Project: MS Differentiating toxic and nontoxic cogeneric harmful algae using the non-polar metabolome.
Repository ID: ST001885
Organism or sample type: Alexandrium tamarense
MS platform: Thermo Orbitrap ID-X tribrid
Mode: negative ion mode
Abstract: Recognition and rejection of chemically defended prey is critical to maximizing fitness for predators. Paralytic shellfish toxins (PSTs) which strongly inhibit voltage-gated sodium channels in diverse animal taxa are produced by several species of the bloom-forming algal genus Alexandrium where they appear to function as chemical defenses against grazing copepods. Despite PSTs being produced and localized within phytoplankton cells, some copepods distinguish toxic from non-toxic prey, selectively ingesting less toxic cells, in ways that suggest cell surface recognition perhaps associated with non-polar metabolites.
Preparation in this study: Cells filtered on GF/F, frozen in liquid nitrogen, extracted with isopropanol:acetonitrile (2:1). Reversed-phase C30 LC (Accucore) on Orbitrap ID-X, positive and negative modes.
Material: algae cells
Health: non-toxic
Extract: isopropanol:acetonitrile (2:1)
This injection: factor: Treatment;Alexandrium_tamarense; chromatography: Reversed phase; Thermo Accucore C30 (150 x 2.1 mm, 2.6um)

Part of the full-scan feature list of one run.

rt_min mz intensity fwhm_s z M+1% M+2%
2.70 685.406 3.0e5 3 1 34 -
2.70 860.376 2.9e5 4 1 68 -
2.70 881.575 2.1e5 3 - - -
2.70 981.582 1.4e5 3 - - -
2.70 900.570 1.1e5 4 - - -
2.70 826.475 1.1e5 5 - - -
2.70 673.407 1.1e5 4 1 48 -
2.71 769.466 3.3e5 3 - - -
2.71 735.448 3.0e5 7 1 42 -
2.71 669.458 1.3e5 3 - - -
2.71 581.369 1.1e5 3 - - -
2.71 867.558 9.5e4 3 - - -
2.71 854.583 2.0e5 9 - - -
2.71 920.611 1.7e5 4 - - -
2.71 676.464 1.6e5 2 - - -
2.71 1954.195 1.6e5 3 - - -
2.71 479.338 1.4e5 3 - - -
2.71 713.402 1.4e5 6 - - -
2.71 1165.617 1.1e5 3 - - -
2.71 931.568 8.7e4 5 - - -
2.72 1303.670 4.8e5 3 1 57 35
2.72 719.453 3.1e5 6 1 53 -
2.72 922.570 3.0e5 2 1 51 -
2.72 909.570 2.8e5 4 1 56 -
2.72 431.299 1.5e5 2 - - -
2.72 1012.929 1.3e5 4 - - -
2.72 839.520 1.3e5 4 - - -
2.72 736.405 9.9e4 2 - - -
2.72 734.413 9.5e4 3 - - -
2.72 671.453 8.6e4 6 - - -
2.72 643.396 8.2e4 3 - - -
2.72 998.539 8.2e4 4 - - -
2.73 381.174 4.9e5 2 - - -
2.73 841.579 4.6e5 3 1 48 -
2.73 522.381 4.2e5 3 1 27 -
2.73 395.275 3.7e5 2 - - -
2.73 341.269 3.5e5 2 - - -
2.73 780.522 3.2e5 2 - - -
2.73 729.433 3.1e5 3 1 35 -
2.73 159.975 3.0e5 3 - - -
2.73 683.428 3.0e5 2 1 44 -
2.73 853.478 2.3e5 4 1 65 -
2.73 857.506 2.0e5 6 1 62 -
2.73 855.596 2.0e5 2 1 77 -
2.73 927.617 2.0e5 2 - - -
2.73 457.298 1.9e5 2 - - -
2.73 681.412 1.7e5 3 - - -
2.73 576.430 1.6e5 3 - - -
2.73 1212.916 1.6e5 8 - - -
2.73 911.586 1.5e5 3 1 70 -
2.73 156.981 1.2e5 3 - - -
2.73 933.593 1.2e5 3 - - -
2.73 698.504 1.1e5 2 - - -
2.73 732.434 1.0e5 3 - - -
2.73 687.448 1.0e5 18 - - -
2.73 869.575 1.0e5 2 - - -
2.73 869.506 1.0e5 6 1 70 -
2.73 665.406 9.4e4 3 - - -
2.73 1262.914 9.1e4 4 - - -
2.73 637.468 8.6e4 3 - - -
2.73 701.402 8.6e4 7 - - -
2.74 1131.753 4.9e5 2 1 73 -
2.74 697.407 4.7e5 7 1 43 -
2.74 757.466 3.5e5 3 1 40 -
2.74 738.457 2.9e5 3 - - -
2.74 443.368 2.5e5 4 - - -
2.74 809.449 2.4e5 4 1 67 -
2.74 997.500 2.3e5 3 1 57 -
2.74 551.469 9.5e4 3 - - -
2.74 727.417 9.2e4 3 - - -
2.74 683.391 8.2e4 3 - - -
2.75 507.222 2.2e5 3 - - -
2.75 293.176 1.6e5 6 - - -
2.75 1565.930 1.5e5 3 - - -
2.75 731.474 1.0e5 3 - - -
2.76 1531.923 4.7e5 2 1 83 64
2.76 1566.933 2.3e5 3 - - -
2.76 509.277 1.8e5 4 - - -
2.76 327.233 1.1e5 24 - - -
2.76 878.591 1.0e5 2 - - -
2.77 1770.025 4.0e5 6 - - -
2.77 173.435 3.4e5 10 - - -
2.77 273.187 2.4e5 3 - - -
2.77 928.449 1.9e5 3 - - -
2.78 851.564 2.3e5 5 1 51 -
2.78 663.365 2.2e5 4 - - -
2.78 824.312 2.1e5 4 - - -
2.78 859.577 1.8e5 6 - - -
2.78 202.993 1.8e5 4 - - -
2.78 798.913 1.7e5 4 - - -
2.78 799.893 9.3e4 3 - - -
2.79 804.925 3.1e5 4 - - -
2.79 1531.926 3.0e5 2 1 65 100
2.79 818.083 3.0e5 4 - - -
2.79 765.441 1.9e5 5 1 76 -
2.79 1627.055 1.7e5 5 1 82 -
2.79 819.097 1.5e5 4 - - -
2.79 805.916 1.5e5 5 - - -
2.79 1265.982 1.0e5 7 - - -
2.79 671.427 1.0e5 5 - - -
2.79 825.339 9.0e4 3 - - -
2.80 1768.016 4.8e5 4 1 90 -
2.80 623.452 4.7e5 7 1 45 -
2.80 839.458 2.0e5 4 1 59 -
2.80 1645.919 1.4e5 4 1 135 65
2.80 783.506 1.0e5 6 - - -
2.81 858.574 3.8e5 6 - - -
2.81 737.464 3.5e5 7 1 49 -
2.81 838.548 3.2e5 3 - - -
2.81 839.551 2.9e5 3 - - -
2.81 866.470 2.1e5 5 1 71 -
2.81 1013.549 1.9e5 3 1 69 -
2.81 835.467 1.8e5 3 - - -
2.81 847.522 1.8e5 3 - - -
2.81 923.447 1.5e5 4 1 62 -
2.81 911.458 1.4e5 3 - - -
2.81 457.401 1.4e5 3 - - -
2.81 696.488 1.2e5 4 - - -
2.82 924.585 3.2e5 3 1 61 -
2.82 850.548 3.1e5 3 1 77 -
2.82 877.588 3.1e5 8 - - -
2.82 683.474 2.6e5 3 - - -
2.82 800.533 2.3e5 3 1 65 -
2.82 913.584 2.3e5 3 1 39 -
2.82 1565.964 1.7e5 9 - - -
2.82 541.412 1.3e5 2 - - -
2.82 733.490 1.1e5 2 - - -
2.82 373.010 9.1e4 8 - - -
2.82 637.432 9.0e4 3 - - -
2.82 721.469 4.1e5 6 1 64 -
2.82 855.596 3.9e5 3 1 46 -
2.82 723.423 1.8e5 2 - - -
2.82 825.473 1.7e5 8 - - -
2.82 299.099 1.7e5 6 - - -
2.82 831.526 1.5e5 4 - - -
2.82 869.611 1.4e5 5 - - -
2.82 947.577 1.4e5 4 - - -
2.82 853.580 1.4e5 2 - - -
2.82 689.463 1.3e5 8 - - -
2.82 731.474 1.1e5 8 - - -
2.82 1765.954 1.0e5 4 - - -
2.82 967.665 9.1e4 3 - - -
2.83 1771.035 4.3e5 2 - - -
2.83 881.575 2.0e5 4 - - -
2.83 695.391 1.4e5 5 - - -
2.83 667.395 1.1e5 6 - - -
2.84 664.479 1.4e5 4 - - -
2.84 727.500 1.2e5 3 - - -
2.84 1632.032 1.2e5 2 - - -
2.85 931.689 4.0e5 4 1 70 -
2.85 768.478 3.6e5 5 - - -
2.85 820.475 2.1e5 12 - - -
2.85 768.466 2.0e5 6 - - -
2.85 655.396 1.8e5 6 - - -
2.85 1569.964 1.7e5 3 1 124 -
2.85 945.480 1.5e5 6 - - -
2.85 871.522 1.1e5 4 - - -
2.85 1073.558 9.1e4 2 - - -
2.86 788.486 4.7e5 4 - - -
2.86 1726.039 4.7e5 4 1 130 90
2.86 173.435 3.5e5 7 - - -
2.86 1916.125 2.4e5 6 1 162 -
2.86 957.545 1.8e5 5 - - -
2.86 800.880 1.6e5 4 - - -
2.86 826.378 1.6e5 6 - - -
2.87 1535.960 4.7e5 2 1 81 47
2.87 723.436 3.7e5 5 1 45 -
2.87 806.916 3.3e5 4 - - -
2.87 727.454 3.3e5 4 1 33 -
2.87 820.124 2.8e5 4 - - -
2.87 767.461 2.3e5 6 - - -
2.87 590.446 2.1e5 5 - - -
2.87 1571.934 2.1e5 4 1 78 82
2.87 958.548 2.1e5 6 1 54 -
2.87 807.907 1.5e5 4 - - -
2.87 203.497 1.2e5 5 - - -
2.88 993.536 4.2e5 6 1 60 38
2.88 911.586 2.5e5 4 - - -
2.88 762.517 1.8e5 5 - - -
2.88 821.138 1.7e5 3 - - -
2.88 1851.051 1.1e5 10 - - -
2.88 505.333 1.1e5 6 - - -
2.89 826.477 2.1e5 8 - - -
2.89 724.501 2.0e5 3 - - -
2.89 931.465 1.6e5 5 - - -
2.89 459.327 1.6e5 5 - - -
2.89 1117.543 1.4e5 3 - - -
2.90 580.339 4.5e5 3 - - -
2.90 761.488 4.4e5 3 1 49 39
2.90 663.365 3.9e5 3 1 44 -
2.90 861.483 2.2e5 3 - - -
2.90 925.463 1.9e5 6 - - -
2.90 963.471 1.5e5 6 - - -
2.91 841.474 3.1e5 4 - - -
2.91 803.198 2.8e5 3 1 78 43
2.91 833.484 2.1e5 4 1 59 -
2.91 868.486 1.9e5 6 1 81 -
2.91 725.440 1.7e5 6 1 41 -
2.91 443.248 1.4e5 7 - - -
2.91 910.496 1.1e5 3 - - -
2.91 703.456 9.2e4 3 - - -
2.92 679.396 3.6e5 4 - - -
2.92 669.437 1.9e5 3 - - -
2.92 839.476 9.8e4 4 - - -
2.93 1027.565 3.3e5 4 1 57 -
2.93 639.447 3.1e5 2 - - -
2.93 487.395 3.0e5 2 1 35 -
2.93 887.499 2.5e5 4 1 49 -
2.93 795.406 1.6e5 3 - - -
2.93 787.514 1.5e5 4 - - -
2.93 889.535 1.3e5 3 - - -
2.93 785.485 1.0e5 12 - - -
2.93 818.460 8.5e4 4 - - -
2.93 862.569 7.7e4 3 - - -
2.94 747.485 2.2e5 8 1 45 -
2.94 678.495 1.9e5 4 1 64 -
2.94 1633.044 1.7e5 2 1 96 -
2.94 1262.913 1.6e5 6 - - -
2.94 709.407 1.5e5 3 - - -
2.94 293.176 1.4e5 13 - - -
2.94 838.530 1.1e5 3 - - -
2.94 831.526 1.0e5 4 - - -
2.94 1047.551 9.5e4 3 - - -
2.94 772.491 8.4e4 3 - - -
2.94 501.036 8.1e4 18 - - -
2.94 874.569 7.8e4 2 - - -
2.94 895.591 3.4e5 5 1 70 26
2.94 299.099 2.1e5 6 - - -
2.94 898.627 1.6e5 3 1 79 -
2.94 932.551 1.2e5 3 - - -
2.94 355.019 1.1e5 6 - - -
2.94 291.008 1.1e5 6 - - -
2.94 423.007 9.5e4 5 - - -
2.94 1417.723 8.9e4 4 1 88 -
2.94 241.011 8.7e4 14 - - -
2.94 358.994 7.7e4 5 - - -
2.95 711.423 3.9e5 4 1 52 -
2.95 462.359 2.1e5 4 1 34 -
2.95 770.543 2.0e5 4 1 44 -
2.95 481.363 1.9e5 3 - - -
2.95 527.353 1.7e5 3 - - -
2.95 373.010 1.5e5 4 - - -
2.95 965.632 1.4e5 3 - - -
2.95 876.563 1.3e5 2 1 55 -
2.95 781.752 1.3e5 3 1 73 -
2.95 1162.920 1.0e5 8 - - -
2.95 583.038 8.4e4 4 - - -
2.95 435.007 7.9e4 3 - - -
2.96 764.532 4.9e5 3 1 39 -
2.96 465.432 2.6e5 4 - - -
2.96 623.452 2.5e5 4 1 53 -
2.96 664.479 1.9e5 5 1 49 -
2.96 748.498 1.6e5 4 1 42 -
2.96 403.346 1.6e5 2 - - -
2.96 1000.556 1.5e5 6 1 71 -
2.96 1002.689 1.4e5 4 1 48 -
2.96 732.466 1.3e5 5 - - -
2.96 1062.926 1.3e5 7 - - -
2.96 192.989 1.0e5 4 - - -
2.96 670.482 1.0e5 4 - - -
2.96 694.490 1.0e5 4 - - -
2.96 159.975 8.9e4 4 - - -
2.96 719.452 8.7e4 5 - - -
2.96 226.995 8.4e4 4 - - -
2.96 894.550 8.3e4 8 - - -
2.97 883.483 4.7e5 3 1 44 14
2.97 677.381 2.4e5 3 1 37 -
2.97 794.488 1.6e5 3 1 44 -
2.97 1212.917 1.6e5 18 - - -
2.97 696.505 1.5e5 5 1 55 -
2.97 793.454 1.3e5 4 1 68 -
2.97 259.002 1.1e5 12 - - -
2.97 778.457 1.0e5 4 1 62 -
2.97 805.467 9.8e4 3 - - -
2.97 850.568 8.9e4 4 - - -
2.98 814.548 4.2e5 4 1 35 -
2.98 926.601 3.3e5 4 1 72 19
2.98 769.465 2.7e5 3 1 63 -
2.98 667.396 2.5e5 3 - - -
2.98 827.496 2.5e5 4 1 47 -
2.98 1609.992 1.7e5 4 1 90 54
2.98 776.532 1.1e5 4 - - -
2.98 677.434 7.7e4 6 - - -
2.99 856.485 3.8e5 3 1 42 -
2.99 668.511 1.6e5 5 1 44 -
2.99 1701.980 9.7e4 3 1 123 -
2.99 1607.978 8.5e4 2 - - -
2.99 565.447 8.0e4 3 - - -
3.00 796.559 2.3e5 4 1 45 -
3.00 793.490 2.0e5 3 1 46 -
3.00 618.458 1.3e5 4 - - -
3.00 695.510 1.2e5 7 1 52 68
3.00 705.429 1.2e5 4 - - -
3.00 832.615 1.1e5 4 - - -
3.00 846.461 1.0e5 3 - - -
3.01 828.518 2.3e5 4 1 47 -
3.01 346.177 2.0e5 4 - - -
3.01 883.627 1.6e5 5 1 50 -
3.01 301.217 1.2e5 2 - - -
3.01 535.474 1.0e5 3 - - -
3.01 911.622 8.8e4 4 - - -
3.01 1587.984 8.0e4 3 - - -
3.01 1566.968 7.6e4 6 - - -
3.02 865.492 1.3e5 4 1 65 -
3.02 231.932 1.3e5 3 - - -
3.02 955.648 1.0e5 6 - - -
3.02 587.013 8.9e4 12 - - -
3.02 651.484 8.7e4 6 - - -
3.02 250.995 8.4e4 17 - - -
3.02 849.548 7.6e4 3 - - -
3.03 905.471 1.3e5 4 1 54 -
3.03 1776.005 8.9e4 2 - - -
3.03 619.020 8.2e4 7 - - -
3.04 1771.114 3.9e5 3 1 124 69
3.04 1005.502 1.6e5 4 1 51 -
3.04 1051.255 1.4e5 3 - - -
3.04 702.443 1.1e5 4 1 62 -
3.04 826.570 9.3e4 4 1 59 -
3.04 505.011 8.1e4 10 - - -
3.04 671.428 7.6e4 4 - - -
3.05 689.463 3.4e5 8 1 48 -
3.05 1044.604 2.0e5 4 1 87 -
3.05 1869.135 1.8e5 3 1 57 55
3.05 966.588 1.3e5 4 - - -
3.05 1769.102 1.3e5 3 1 78 -
3.05 1908.234 1.2e5 3 1 147 -
3.05 771.484 1.2e5 4 - - -
3.05 1765.952 8.6e4 8 - - -
3.05 941.527 8.4e4 3 - - -
3.06 1823.201 1.2e5 2 - - -
3.06 735.469 1.2e5 3 1 37 -
3.06 859.546 1.0e5 4 1 50 -
3.06 621.390 9.9e4 3 - - -
3.06 337.029 7.8e4 12 - - -
3.07 846.573 3.8e5 4 1 49 -
3.07 764.436 2.4e5 3 1 41 28
3.07 931.689 2.0e5 4 1 72 -
3.07 666.495 1.2e5 7 1 51 -
3.07 391.001 1.2e5 12 - - -
3.07 958.566 1.2e5 4 - - -
3.07 368.999 1.1e5 13 - - -
3.08 505.333 4.8e5 4 1 45 -
3.08 883.483 2.7e5 4 1 71 -
3.08 781.478 2.4e5 3 1 43 -
3.08 832.513 2.0e5 3 1 61 -
3.08 791.495 1.7e5 3 1 46 -
3.08 832.476 1.6e5 4 - - -
3.08 753.471 1.1e5 5 1 51 -
3.08 1161.604 1.0e5 2 - - -
3.08 814.530 1.0e5 2 - - -
3.08 192.989 9.5e4 3 - - -
3.08 573.319 8.3e4 2 - - -
3.09 704.495 3.5e5 3 1 49 -
3.09 766.475 2.7e5 3 - - -
3.09 703.456 1.4e5 6 - - -
3.09 674.472 1.3e5 5 - - -
3.09 419.032 1.2e5 5 - - -
3.09 469.030 1.1e5 7 - - -
3.09 927.617 1.0e5 6 1 58 -
3.09 772.454 9.2e4 3 - - -
3.09 668.466 8.9e4 3 - - -
3.09 431.016 7.6e4 6 - - -
3.10 383.189 2.3e5 3 - - -
3.10 1687.092 2.1e5 3 1 87 69
3.10 283.265 1.5e5 4 - - -
3.10 669.404 1.4e5 6 - - -
3.10 308.998 1.3e5 7 - - -
3.10 737.438 7.7e4 3 - - -
3.11 760.454 2.4e5 4 1 48 -
3.11 858.501 2.2e5 4 1 50 55
3.11 896.517 2.0e5 3 1 58 -
3.11 1003.530 1.7e5 5 1 62 -
3.11 855.595 1.3e5 4 1 42 -
3.11 1593.021 1.3e5 2 - - -
3.11 866.556 1.3e5 3 - - -
3.11 471.400 1.2e5 3 - - -
3.11 941.505 1.1e5 3 1 84 -
3.11 502.355 9.7e4 4 - - -
3.11 744.460 8.5e4 4 - - -
3.11 1612.006 8.3e4 4 1 116 -
3.11 752.532 8.3e4 3 - - -
3.12 1253.773 2.2e5 4 1 83 57
3.12 1565.964 1.9e5 25 - - -
3.12 173.435 1.9e5 7 - - -
3.12 944.572 1.8e5 5 - - -
3.12 991.502 1.7e5 3 1 42 -
3.12 1578.131 1.6e5 3 1 78 -
3.12 795.506 1.4e5 3 1 53 -
3.12 834.607 1.0e5 4 - - -
3.12 848.503 9.7e4 5 - - -
3.12 629.024 9.2e4 6 - - -
3.12 867.508 8.7e4 3 - - -
3.13 969.524 2.7e5 6 1 66 -
3.13 897.642 1.7e5 6 1 51 -
3.13 973.511 1.4e5 3 1 58 -
3.13 423.007 1.3e5 10 - - -
3.13 750.514 1.2e5 4 - - -
3.13 700.492 1.1e5 6 - - -
3.13 829.512 1.1e5 4 - - -
3.13 1708.172 1.0e5 3 1 123 -
